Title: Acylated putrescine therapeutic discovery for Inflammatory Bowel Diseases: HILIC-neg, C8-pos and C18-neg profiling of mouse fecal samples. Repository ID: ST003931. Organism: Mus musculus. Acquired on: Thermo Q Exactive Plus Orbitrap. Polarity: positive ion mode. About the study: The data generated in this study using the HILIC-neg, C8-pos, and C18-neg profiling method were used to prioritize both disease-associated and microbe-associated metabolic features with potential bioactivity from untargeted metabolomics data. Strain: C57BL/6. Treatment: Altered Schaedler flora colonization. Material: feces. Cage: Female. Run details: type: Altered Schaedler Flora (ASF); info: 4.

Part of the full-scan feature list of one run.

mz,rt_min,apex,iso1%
466.329,4.89,7.8e5,32
452.373,4.89,4.3e5,-
408.345,4.90,8.6e5,25
350.303,4.90,7.0e5,27
457.329,4.90,1.6e6,30
328.321,4.90,6.2e5,26
417.336,4.90,4.0e5,36
652.473,4.91,3.5e5,76
468.345,4.91,4.1e5,-
336.251,4.92,3.2e5,-
718.983,4.93,7.9e5,87
424.282,4.93,5.6e5,-
314.269,4.93,1.4e6,-
376.318,4.93,1.1e6,-
546.355,4.93,9.8e5,35
280.263,4.93,6.2e5,-
369.384,4.93,3.5e5,-
394.244,4.95,9.1e5,-
374.363,4.95,6.0e5,27
425.266,4.96,6.4e5,-
568.366,4.96,5.6e5,33
732.547,4.96,5.2e5,-
453.252,4.96,4.5e5,-
710.496,4.96,4.5e5,84
693.527,4.96,3.5e5,46
438.394,4.96,3.2e5,-
334.295,4.96,7.7e5,26
748.589,4.96,7.4e5,55
688.985,4.96,5.9e5,-
381.280,4.96,3.8e5,-
696.558,4.96,3.5e5,47
439.236,4.97,8.2e5,-
392.313,4.97,4.4e5,-
623.448,4.97,4.3e5,-
666.471,4.97,1.3e6,32
421.273,4.97,1.2e6,21
281.247,4.97,1.2e6,20
738.532,4.97,9.8e5,-
775.600,4.97,9.1e5,51
733.577,4.97,7.5e5,-
